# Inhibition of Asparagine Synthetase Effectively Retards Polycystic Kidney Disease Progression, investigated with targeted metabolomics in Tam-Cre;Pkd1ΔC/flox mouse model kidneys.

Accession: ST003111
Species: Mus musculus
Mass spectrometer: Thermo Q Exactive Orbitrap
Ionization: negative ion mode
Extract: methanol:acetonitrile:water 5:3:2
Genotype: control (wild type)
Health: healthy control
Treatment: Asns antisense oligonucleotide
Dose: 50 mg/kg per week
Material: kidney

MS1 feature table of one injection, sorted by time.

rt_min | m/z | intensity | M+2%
2.46 | 447.064 | 6.7e5 | 21
2.46 | 96.009 | 9.1e4 | -
2.46 | 330.292 | 7.5e4 | -
2.46 | 156.912 | 7.0e4 | -
2.46 | 417.268 | 6.2e4 | -
2.47 | 389.293 | 5.0e5 | -
2.47 | 375.278 | 1.5e5 | -
2.47 | 614.358 | 1.3e5 | -
2.47 | 534.354 | 1.2e5 | -
2.47 | 846.615 | 8.6e4 | -
2.47 | 116.926 | 6.3e5 | -
2.47 | 269.212 | 3.4e5 | -
2.47 | 194.049 | 1.2e5 | -
2.47 | 829.579 | 8.6e4 | -
2.47 | 820.521 | 7.9e4 | -
2.47 | 922.491 | 7.5e4 | -
2.47 | 713.493 | 6.3e4 | -
2.47 | 83.025 | 3.3e5 | -
2.47 | 585.528 | 1.7e5 | -
2.47 | 185.075 | 1.2e5 | -
2.47 | 305.179 | 9.0e4 | -
2.47 | 838.559 | 7.4e4 | -
2.47 | 724.485 | 6.7e4 | -
2.48 | 389.296 | 5.5e5 | -
2.48 | 97.328 | 2.2e5 | -
2.48 | 613.560 | 1.8e5 | -
2.48 | 160.937 | 1.5e5 | -
2.48 | 469.293 | 1.1e5 | -
2.48 | 851.564 | 9.2e4 | -
2.48 | 740.523 | 9.1e4 | -
2.48 | 725.493 | 7.9e4 | -
2.48 | 895.534 | 7.8e4 | -
2.48 | 159.939 | 6.9e5 | -
2.48 | 555.481 | 5.9e5 | -
2.48 | 299.202 | 4.7e5 | -
2.48 | 629.497 | 3.7e5 | -
2.48 | 847.549 | 3.3e5 | -
2.48 | 369.301 | 3.0e5 | -
2.48 | 429.286 | 2.6e5 | -
2.48 | 392.317 | 2.3e5 | -
2.48 | 112.988 | 2.0e5 | -
2.48 | 807.502 | 1.9e5 | -
2.48 | 341.270 | 1.5e5 | -
2.48 | 275.202 | 1.3e5 | -
2.48 | 531.391 | 1.1e5 | -
2.48 | 521.387 | 1.1e5 | -
2.48 | 248.582 | 1.1e5 | -
2.48 | 744.491 | 9.8e4 | -
2.48 | 875.494 | 9.6e4 | -
2.48 | 93.824 | 8.2e4 | -
2.48 | 287.994 | 8.2e4 | -
2.48 | 171.066 | 7.9e4 | -
2.48 | 413.166 | 7.8e4 | -
2.48 | 605.407 | 7.6e4 | -
2.48 | 222.125 | 6.6e4 | -
2.49 | 271.228 | 4.8e5 | -
2.49 | 855.594 | 1.3e5 | -
2.49 | 75.009 | 1.2e5 | -
2.49 | 487.268 | 1.1e5 | -
2.49 | 611.329 | 1.0e5 | -
2.49 | 404.328 | 1.0e5 | -
2.49 | 229.072 | 9.3e4 | -
2.49 | 97.579 | 6.3e4 | -
2.49 | 301.166 | 6.2e4 | -
2.49 | 329.288 | 3.5e5 | -
2.49 | 257.103 | 1.4e5 | -
2.49 | 803.564 | 1.3e5 | -
2.49 | 743.487 | 1.2e5 | -
2.49 | 926.523 | 1.1e5 | -
2.49 | 255.088 | 1.0e5 | -
2.49 | 367.272 | 8.9e4 | -
2.49 | 405.286 | 8.1e4 | -
2.49 | 445.336 | 7.9e4 | -
2.49 | 677.449 | 7.4e4 | -
2.49 | 581.365 | 6.8e4 | -
2.49 | 487.419 | 6.7e4 | -
2.49 | 569.282 | 6.3e4 | -
2.50 | 389.339 | 9.5e4 | -
2.50 | 903.525 | 8.5e4 | -
2.50 | 589.336 | 7.4e4 | -
2.50 | 515.236 | 6.7e4 | -
2.50 | 393.313 | 6.6e4 | -
2.50 | 136.863 | 1.7e5 | -
2.50 | 526.294 | 1.0e5 | -
2.50 | 161.046 | 9.6e4 | -
2.51 | 160.937 | 1.7e5 | -
2.51 | 389.274 | 1.4e5 | -
2.51 | 467.232 | 8.2e4 | -
2.51 | 227.093 | 7.5e4 | -
2.51 | 618.485 | 7.1e4 | -
2.51 | 313.238 | 7.1e4 | -
2.51 | 543.481 | 5.3e5 | -
2.51 | 528.273 | 2.9e5 | -
2.51 | 476.278 | 2.0e5 | -
2.51 | 99.045 | 6.2e4 | -
2.51 | 189.041 | 7.2e4 | -
2.52 | 631.513 | 2.0e5 | -
2.52 | 725.493 | 7.4e4 | -
2.52 | 271.119 | 6.9e4 | -
2.52 | 875.494 | 6.7e4 | -
2.52 | 389.335 | 1.1e5 | -
2.52 | 65.015 | 9.2e4 | -
2.52 | 227.015 | 8.5e4 | -
2.52 | 100.926 | 6.8e4 | -
2.52 | 737.475 | 6.5e4 | -
2.53 | 251.202 | 6.5e5 | -
2.53 | 223.028 | 2.0e5 | -
2.53 | 581.497 | 1.7e5 | -
2.53 | 126.936 | 8.4e4 | -
2.53 | 744.527 | 7.1e4 | -
2.53 | 137.987 | 6.6e4 | -
2.53 | 764.518 | 1.4e5 | -
2.53 | 240.059 | 1.0e5 | -
2.54 | 243.087 | 9.5e4 | -
2.54 | 547.422 | 6.7e4 | -
2.54 | 823.550 | 7.5e5 | 21
2.54 | 769.502 | 6.3e5 | -
2.54 | 366.222 | 5.5e5 | -
2.54 | 793.503 | 4.7e5 | -
2.54 | 97.328 | 2.3e5 | -
2.54 | 389.331 | 2.2e5 | -
2.54 | 107.923 | 2.0e5 | -
2.54 | 600.204 | 1.4e5 | -
2.54 | 375.277 | 1.3e5 | -
2.54 | 627.539 | 1.0e5 | -
2.54 | 820.562 | 9.0e4 | -
2.54 | 742.539 | 8.2e4 | -
2.54 | 713.493 | 7.9e4 | -
2.54 | 92.614 | 6.6e4 | -
2.54 | 285.244 | 6.5e4 | -
2.55 | 543.481 | 7.1e5 | -
2.55 | 136.863 | 1.8e5 | -
2.55 | 868.543 | 1.7e5 | -
2.55 | 159.943 | 1.4e5 | -
2.55 | 687.578 | 1.4e5 | -
2.55 | 361.260 | 1.2e5 | -
2.55 | 287.994 | 8.0e4 | -
2.55 | 134.897 | 6.9e4 | -
2.55 | 301.129 | 6.3e4 | -
2.56 | 160.937 | 1.9e5 | -
2.56 | 121.030 | 1.6e5 | -
2.56 | 375.306 | 9.5e4 | -
2.56 | 114.020 | 9.2e4 | -
2.56 | 103.040 | 7.5e4 | -
2.56 | 383.317 | 6.5e4 | -
2.56 | 174.049 | 6.2e4 | -
2.56 | 103.004 | 3.3e5 | -
2.56 | 339.290 | 2.9e5 | -
2.56 | 112.988 | 1.6e5 | -
2.56 | 443.301 | 1.3e5 | -
2.56 | 187.098 | 1.3e5 | -
2.56 | 820.521 | 6.2e4 | -
2.56 | 80.917 | 5.9e5 | -
2.56 | 867.539 | 2.7e5 | -
2.56 | 437.291 | 2.0e5 | -
2.56 | 229.108 | 7.1e4 | -
2.56 | 596.348 | 6.2e4 | -
2.57 | 871.534 | 4.9e5 | -
2.57 | 325.078 | 3.0e5 | -
2.57 | 876.506 | 1.4e5 | -
2.57 | 612.386 | 1.3e5 | -
2.57 | 536.406 | 1.0e5 | -
2.57 | 712.490 | 1.0e5 | -
2.57 | 413.246 | 8.8e4 | -
2.57 | 185.118 | 7.9e4 | -
2.57 | 419.320 | 7.1e4 | -
2.57 | 389.326 | 5.6e5 | -
2.57 | 385.100 | 4.3e5 | -
2.57 | 535.413 | 2.7e5 | -
2.57 | 136.863 | 1.4e5 | -
2.57 | 222.125 | 1.0e5 | -
2.57 | 136.893 | 7.5e4 | -
2.57 | 766.539 | 7.2e4 | -
2.57 | 399.275 | 7.0e4 | -
2.57 | 227.015 | 6.8e4 | -
2.58 | 607.513 | 5.5e5 | -
2.58 | 469.292 | 9.7e4 | -
2.58 | 860.538 | 5.9e5 | -
2.58 | 695.312 | 5.6e5 | -
2.58 | 775.549 | 4.4e5 | -
2.58 | 681.296 | 2.6e5 | -
2.58 | 753.226 | 2.6e5 | -
2.58 | 97.328 | 2.3e5 | -
2.58 | 902.522 | 2.0e5 | -
2.58 | 413.291 | 1.8e5 | -
2.58 | 375.310 | 1.7e5 | -
2.58 | 794.533 | 1.5e5 | -
2.58 | 760.492 | 1.2e5 | -
2.58 | 213.150 | 1.1e5 | -
2.58 | 849.565 | 9.8e4 | -
2.58 | 900.504 | 9.6e4 | -
2.58 | 589.337 | 8.9e4 | -
2.58 | 242.176 | 8.4e4 | -
2.58 | 397.254 | 7.0e4 | -
2.58 | 173.118 | 6.8e4 | -
2.59 | 872.538 | 2.4e5 | -
2.59 | 173.082 | 2.1e5 | -
2.59 | 898.491 | 1.5e5 | -
2.59 | 112.988 | 1.4e5 | -
2.59 | 671.268 | 1.3e5 | -
2.59 | 444.245 | 1.3e5 | -
2.59 | 698.286 | 9.6e4 | -
2.59 | 243.124 | 6.8e4 | -
2.59 | 445.336 | 6.7e4 | -
2.59 | 363.210 | 5.3e5 | 31
2.59 | 171.103 | 2.8e5 | -
2.59 | 801.625 | 2.4e5 | -
2.59 | 283.243 | 1.6e5 | -
2.59 | 423.221 | 1.2e5 | -
2.59 | 73.059 | 8.5e4 | -
2.59 | 171.066 | 7.4e4 | -
2.59 | 85.030 | 6.5e4 | -
2.60 | 375.278 | 1.4e5 | -
2.60 | 724.988 | 1.0e5 | -
2.60 | 653.459 | 8.3e4 | -
2.60 | 443.260 | 7.7e4 | -
2.60 | 538.377 | 7.3e4 | -
2.60 | 213.186 | 7.0e4 | -
2.60 | 136.863 | 1.4e5 | -
2.60 | 713.494 | 7.5e4 | -
2.60 | 736.491 | 6.4e4 | -
2.60 | 922.492 | 6.3e4 | -
2.61 | 239.202 | 7.3e5 | -
2.61 | 569.497 | 3.4e5 | -
2.61 | 157.087 | 1.8e5 | -
2.61 | 527.254 | 8.8e4 | -
2.61 | 330.292 | 7.5e4 | -
2.61 | 159.030 | 6.3e4 | -
2.62 | 389.322 | 4.9e5 | -
2.62 | 299.259 | 1.8e5 | -
2.62 | 65.015 | 8.9e4 | -
2.62 | 389.340 | 7.3e4 | -
2.62 | 820.598 | 7.2e4 | -
2.62 | 614.563 | 6.3e4 | -
2.62 | 341.270 | 7.0e5 | -
2.62 | 87.009 | 3.4e5 | -
2.62 | 101.062 | 2.4e5 | -
2.62 | 97.066 | 8.0e4 | -
2.62 | 389.246 | 7.8e4 | -
2.62 | 229.108 | 7.8e4 | -
2.62 | 136.965 | 7.7e4 | -
2.63 | 273.134 | 1.1e5 | -
2.63 | 389.335 | 1.1e5 | -
2.63 | 217.072 | 1.1e5 | -
2.63 | 218.852 | 9.7e4 | -
2.63 | 875.494 | 8.5e4 | -
2.63 | 671.565 | 8.0e4 | -
2.63 | 571.513 | 7.8e4 | -
2.63 | 99.020 | 6.7e4 | -
2.63 | 169.051 | 6.7e4 | -
2.63 | 241.217 | 1.8e5 | -
2.63 | 413.291 | 1.6e5 | -
2.63 | 418.299 | 8.0e4 | -
2.63 | 174.049 | 6.6e4 | -
2.64 | 101.062 | 2.3e5 | -
2.64 | 101.173 | 1.3e5 | -
2.64 | 862.432 | 6.8e4 | -
2.64 | 265.217 | 1.7e5 | -
2.64 | 375.278 | 1.4e5 | -
2.64 | 585.364 | 1.4e5 | -
2.64 | 795.518 | 1.3e5 | -
2.64 | 551.363 | 1.0e5 | -
2.64 | 892.607 | 9.7e4 | -
2.64 | 313.239 | 8.4e4 | -
2.64 | 877.509 | 7.4e4 | -
2.65 | 83.025 | 6.7e5 | -
2.65 | 201.957 | 2.5e5 | -
2.65 | 99.926 | 4.5e5 | -
2.65 | 586.532 | 8.4e4 | -
2.65 | 343.171 | 7.7e4 | -
2.65 | 726.499 | 7.6e4 | -
2.65 | 807.501 | 7.4e4 | -
2.65 | 527.254 | 6.8e4 | -
2.65 | 331.140 | 6.2e4 | -
2.65 | 297.243 | 2.9e5 | -
2.65 | 97.328 | 2.3e5 | -
2.65 | 393.313 | 1.0e5 | -
2.65 | 287.994 | 7.9e4 | -
2.65 | 213.150 | 6.7e4 | -
2.65 | 97.579 | 6.4e4 | -
2.66 | 389.288 | 1.7e5 | -
2.66 | 765.527 | 1.2e5 | -
2.66 | 85.949 | 8.8e4 | -
2.66 | 796.520 | 8.3e4 | -
2.66 | 487.419 | 6.8e4 | -
2.66 | 367.272 | 6.7e4 | -
2.66 | 829.579 | 6.5e4 | -
2.66 | 259.082 | 1.2e5 | -
2.67 | 397.332 | 2.3e5 | -
2.67 | 127.001 | 9.7e4 | -
2.67 | 469.293 | 7.5e4 | -
2.67 | 299.114 | 7.1e4 | -
2.67 | 245.067 | 6.3e4 | -
2.67 | 869.555 | 5.2e5 | 16
2.67 | 259.119 | 1.3e5 | -
2.67 | 849.565 | 1.2e5 | -
2.67 | 97.066 | 1.2e5 | -
2.67 | 787.511 | 9.0e4 | -
2.67 | 98.025 | 8.5e4 | -
2.67 | 397.254 | 7.8e4 | -
2.67 | 175.061 | 7.5e4 | -
2.67 | 271.119 | 7.2e4 | -
2.67 | 114.020 | 7.1e4 | -
2.67 | 725.995 | 6.8e4 | -
2.67 | 143.035 | 6.2e4 | -
2.67 | 299.149 | 6.1e4 | -
2.68 | 136.863 | 1.8e5 | -
2.68 | 122.976 | 1.4e5 | -
2.68 | 241.072 | 1.3e5 | -
2.68 | 127.040 | 1.1e5 | -
2.68 | 145.051 | 8.5e4 | -
2.68 | 443.301 | 7.6e4 | -
2.68 | 185.118 | 6.9e4 | -
2.68 | 169.051 | 6.2e4 | -
2.69 | 339.209 | 4.7e5 | 35
2.69 | 129.019 | 1.6e5 | -
2.69 | 701.594 | 4.3e5 | -
2.69 | 777.625 | 3.4e5 | -
2.69 | 323.190 | 1.6e5 | -
2.69 | 399.221 | 1.5e5 | -
2.69 | 70.392 | 1.2e5 | -
2.69 | 526.294 | 1.1e5 | -
2.69 | 160.038 | 1.0e5 | -
2.69 | 820.562 | 9.5e4 | -
2.69 | 855.596 | 8.8e4 | -
2.69 | 273.207 | 8.0e4 | -
2.69 | 229.072 | 6.6e4 | -
2.69 | 635.474 | 6.6e4 | -
2.69 | 305.216 | 6.4e4 | -
2.70 | 98.507 | 4.8e5 | -
2.70 | 299.259 | 1.5e5 | -
2.70 | 724.485 | 1.4e5 | -
2.70 | 457.317 | 1.3e5 | -
2.70 | 115.004 | 1.2e5 | -
2.70 | 723.497 | 1.2e5 | -
2.70 | 405.304 | 6.6e4 | -
2.70 | 202.076 | 6.3e4 | -
2.70 | 389.335 | 1.0e5 | -
2.70 | 796.519 | 9.9e4 | -
2.70 | 146.035 | 7.6e4 | -
2.70 | 429.108 | 6.6e5 | -
2.70 | 465.085 | 2.2e5 | -
2.70 | 199.007 | 1.2e5 | -
2.70 | 723.980 | 7.3e4 | -
2.70 | 200.986 | 6.9e4 | -
2.71 | 248.582 | 1.9e5 | -
2.71 | 725.494 | 1.0e5 | -
2.71 | 128.035 | 9.9e4 | -
2.71 | 159.939 | 7.8e5 | -
2.71 | 799.550 | 4.1e5 | -
2.71 | 467.082 | 1.6e5 | -
2.71 | 659.544 | 1.5e5 | -
2.71 | 789.507 | 1.3e5 | -
2.71 | 313.165 | 1.2e5 | -
2.71 | 309.174 | 9.8e4 | -
2.71 | 671.466 | 9.5e4 | -
2.71 | 838.560 | 9.3e4 | -
2.71 | 704.568 | 6.7e4 | -
2.71 | 724.988 | 6.6e4 | -
2.72 | 80.917 | 5.9e5 | -
2.73 | 83.025 | 6.4e5 | -
2.73 | 800.553 | 2.3e5 | -
2.73 | 886.626 | 1.1e5 | -
2.73 | 596.348 | 1.0e5 | -
2.73 | 196.028 | 1.0e5 | -
2.73 | 85.949 | 9.5e4 | -
2.73 | 740.523 | 7.0e4 | -
2.73 | 189.040 | 6.6e4 | -
2.73 | 236.096 | 3.5e5 | -
2.73 | 343.995 | 1.1e5 | -
2.73 | 461.349 | 7.8e4 | -
2.73 | 367.272 | 6.8e4 | -
2.74 | 100.934 | 4.1e5 | -
2.74 | 137.987 | 7.1e4 | -
2.74 | 297.153 | 7.1e5 | -
2.74 | 265.148 | 6.8e5 | -
2.74 | 764.522 | 2.2e5 | -
2.74 | 457.317 | 1.8e5 | -
2.74 | 107.923 | 1.8e5 | -
2.74 | 790.538 | 1.6e5 | -
2.74 | 221.640 | 1.2e5 | -
2.74 | 801.563 | 1.0e5 | -
2.74 | 761.534 | 9.4e4 | -
2.74 | 98.729 | 8.0e4 | -
2.74 | 221.082 | 6.7e4 | -
2.74 | 378.302 | 6.7e4 | -
2.74 | 747.519 | 6.9e5 | -
2.74 | 99.926 | 5.0e5 | -
2.74 | 98.618 | 4.6e5 | -
2.74 | 180.034 | 4.2e5 | -
2.74 | 312.172 | 3.5e5 | -
2.74 | 297.244 | 2.8e5 | -
2.74 | 786.529 | 2.5e5 | -
2.74 | 221.390 | 2.3e5 | -
2.74 | 693.471 | 2.1e5 | -
2.74 | 159.942 | 1.7e5 | -
2.74 | 727.610 | 1.7e5 | -
2.74 | 301.217 | 1.5e5 | -
2.74 | 132.923 | 1.1e5 | -
2.74 | 299.223 | 1.0e5 | -
